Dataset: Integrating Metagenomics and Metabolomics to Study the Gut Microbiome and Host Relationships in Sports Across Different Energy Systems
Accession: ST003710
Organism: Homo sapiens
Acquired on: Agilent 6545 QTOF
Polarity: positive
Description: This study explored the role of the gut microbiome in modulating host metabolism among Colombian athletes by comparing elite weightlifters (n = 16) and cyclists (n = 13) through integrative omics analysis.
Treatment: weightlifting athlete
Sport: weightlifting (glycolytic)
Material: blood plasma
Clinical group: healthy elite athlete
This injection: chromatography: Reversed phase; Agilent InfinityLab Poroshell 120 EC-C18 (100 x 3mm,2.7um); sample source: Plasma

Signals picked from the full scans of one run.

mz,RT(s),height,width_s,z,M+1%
1079.741,569,1.4e3,11,1,84
1082.743,569,1.4e3,8,-,-
1071.048,569,1.3e3,16,2,87
433.331,569,1.2e3,9,-,-
1016.001,570,2.3e3,9,1,47
1090.505,570,2.1e3,8,-,-
1071.187,570,2.0e3,9,-,-
1071.370,570,1.5e3,6,-,-
1088.874,570,1.5e3,8,-,-
214.254,571,2.5e3,7,-,-
1078.817,571,1.7e3,7,-,-
966.783,571,1.7e3,11,-,-
1071.300,571,1.4e3,11,-,-
1024.644,571,1.2e3,11,-,-
1087.554,572,2.9e3,9,-,-
1071.118,572,1.5e3,12,-,-
316.285,574,4.4e3,5,1,21
93.984,574,1.7e3,15,-,-
1016.007,575,1.4e3,8,-,-
140.068,575,1.3e3,17,-,-
75.974,575,1.2e3,8,-,-
804.552,575,1.2e3,14,-,-
1082.562,575,1.2e3,7,-,-
57.935,576,2.1e3,6,-,-
272.259,577,3.3e3,4,-,-
316.322,577,2.1e3,8,-,-
1087.494,577,2.0e3,9,-,-
358.295,578,2.4e3,7,-,-
77.039,579,2.6e3,9,-,-
105.034,579,2.4e3,5,-,-
270.279,580,2.3e3,6,-,-
295.227,580,1.3e3,14,-,-
544.341,580,1.2e3,17,-,-
370.296,581,2.0e3,3,-,-
582.247,581,1.8e3,8,-,-
583.253,581,1.8e3,8,-,-
118.942,582,1.5e3,16,-,-
1071.174,583,1.2e3,5,-,-
228.269,584,3.4e3,6,-,-
1015.822,585,1.6e3,4,-,-
149.060,585,1.2e3,17,-,-
135.117,586,1.2e3,6,-,-
394.296,588,3.5e3,4,-,-
158.154,588,1.5e3,22,-,-
1015.759,589,1.9e3,13,-,-
311.222,589,1.6e3,4,-,-
313.322,589,1.5e3,5,-,-
1023.408,590,1.2e3,4,-,-
101.948,590,1.2e3,15,-,-
135.044,591,5.3e3,28,-,-
449.327,591,4.7e3,4,1,19
585.270,591,3.6e3,4,1,26
235.133,591,2.0e3,4,-,-
329.317,592,5.6e3,4,1,25
235.206,592,2.2e3,50,-,-
1087.390,592,1.6e3,6,-,-
258.279,593,1.6e3,5,-,-
355.070,594,1.5e3,4,-,-
492.309,595,2.2e3,4,-,-
393.309,596,1.8e3,4,-,-
194.118,597,4.9e3,62,-,-
77.039,597,4.0e3,5,-,-
184.073,597,3.7e3,6,-,-
263.128,597,2.9e3,4,-,-
848.451,597,1.8e3,4,-,-
214.253,597,1.5e3,5,-,-
173.097,597,1.1e3,3,-,-
104.062,598,6.7e3,4,-,-
129.055,598,6.4e3,4,-,-
103.054,598,6.1e3,4,-,-
105.070,598,5.7e3,5,-,-
851.396,598,5.5e3,4,-,-
147.065,598,5.3e3,4,-,-
460.270,598,4.9e3,5,-,-
117.070,598,4.9e3,4,-,-
133.065,598,4.7e3,5,-,-
397.201,598,4.3e3,4,1,26
111.044,598,4.2e3,4,-,-
295.118,598,3.8e3,4,-,-
446.254,598,3.5e3,4,-,-
91.054,598,3.2e3,5,-,-
69.034,598,2.0e3,4,-,-
120.110,598,1.7e3,4,-,-
302.307,598,1.6e3,6,-,-
217.123,598,1.4e3,5,-,-
99.044,598,1.3e3,4,-,-
133.101,598,1.3e3,6,-,-
207.139,599,1.4e3,7,-,-
115.054,599,1.2e3,4,-,-
177.127,600,6.6e3,5,-,-
149.060,600,4.5e3,7,-,-
273.110,600,2.8e3,5,-,-
195.065,600,2.0e3,4,-,-
159.117,600,1.3e3,5,-,-
1023.357,601,1.4e3,9,-,-
1023.415,602,1.4e3,15,-,-
1015.889,602,1.2e3,12,-,-
121.028,603,3.0e3,4,-,-
167.070,603,2.7e3,4,-,-
317.344,603,2.0e3,6,-,-
1079.253,603,1.5e3,11,-,-
106.087,604,5.5e3,6,-,-
310.236,604,2.9e3,5,-,-
243.138,604,2.4e3,4,-,-
201.128,604,1.8e3,6,-,-
1087.244,604,1.2e3,7,-,-
227.201,604,1.2e3,5,-,-
187.111,605,1.3e3,9,-,-
76.943,605,1.2e3,20,-,-
344.281,606,4.1e3,4,-,-
362.246,606,3.9e3,4,-,-
282.280,607,1.3e3,7,-,-
158.190,609,1.4e3,6,-,-
370.296,610,5.7e3,4,-,-
518.325,611,8.0e3,4,1,39
396.311,611,5.1e3,5,-,-
128.951,611,1.8e3,7,-,-
299.139,612,6.4e3,4,1,30
585.271,612,5.6e3,4,1,37
584.263,612,3.8e3,4,-,-
228.268,612,2.8e3,6,-,-
101.060,613,3.3e3,4,-,-
568.232,613,1.5e3,3,-,-
111.044,613,1.3e3,3,-,-
1087.119,613,1.3e3,10,-,-
122.054,613,1.2e3,19,-,-
437.194,614,6.6e3,4,1,34
490.291,614,4.4e3,4,1,52
104.107,614,4.3e3,7,-,-
453.168,614,2.6e3,7,-,-
567.225,614,2.0e3,4,-,-
346.009,614,1.5e3,50,-,-
1079.307,614,1.3e3,5,-,-
485.359,614,1.2e3,19,-,-
106.086,615,7.1e3,4,-,-
429.300,615,3.0e3,4,-,-
360.347,615,2.3e3,3,-,-
298.311,615,1.9e3,3,-,-
272.295,616,5.4e3,5,-,-
542.325,616,4.8e3,4,1,42
519.130,619,4.1e3,4,1,46
512.335,620,4.1e3,4,-,-
282.280,620,2.6e3,4,-,-
476.278,621,4.0e3,5,-,-
98.951,623,1.2e3,7,-,-
184.073,624,6.1e3,10,-,-
382.273,624,3.2e3,6,-,-
540.306,624,2.2e3,6,-,-
617.241,624,1.6e3,4,-,-
500.278,624,1.4e3,4,-,-
374.327,625,3.3e3,4,-,-
67.998,625,1.4e3,9,-,-
1087.140,625,1.3e3,15,-,-
242.285,626,1.7e3,6,-,-
265.181,626,1.3e3,7,-,-
314.305,627,2.0e3,8,-,-
298.310,628,4.9e3,5,1,30
77.039,629,2.7e3,7,-,-
85.944,629,1.9e3,35,-,-
105.044,629,1.7e3,5,-,-
360.329,629,1.5e3,5,-,-
415.212,630,2.3e3,4,1,37
300.291,631,2.8e3,5,-,-
255.138,631,2.7e3,5,-,-
560.288,631,1.7e3,8,-,-
534.319,631,1.4e3,5,-,-
360.348,632,7.3e3,5,-,-
272.295,632,5.5e3,4,-,-
104.107,632,2.8e3,12,-,-
509.335,632,2.0e3,5,-,-
357.279,632,4.5e3,4,-,-
151.039,632,2.0e3,4,-,-
102.092,632,2.0e3,4,-,-
229.086,632,1.4e3,8,-,-
256.301,633,8.2e3,6,1,23
337.274,633,2.0e3,5,-,-
102.946,633,1.4e3,13,-,-
327.099,633,1.3e3,4,-,-
305.118,634,6.4e3,5,1,20
332.318,634,2.5e3,4,-,-
344.279,635,1.8e3,6,-,-
422.327,636,5.9e3,5,1,40
222.112,637,1.6e3,7,-,-
516.306,638,6.9e3,4,-,-
104.107,638,6.4e3,5,-,-
184.073,638,6.3e3,6,-,-
495.371,638,3.9e3,8,-,-
583.212,638,2.4e3,4,-,-
532.279,638,2.2e3,4,-,-
593.243,638,2.1e3,4,-,-
632.274,638,1.5e3,6,-,-
594.244,638,1.4e3,6,-,-
661.229,638,1.4e3,8,-,-
548.245,638,1.3e3,4,-,-
476.313,638,1.2e3,4,-,-
299.139,639,5.3e3,4,1,28
585.270,639,4.7e3,4,1,38
584.264,639,2.4e3,4,-,-
225.043,640,6.3e3,4,-,-
361.275,640,2.3e3,5,-,-
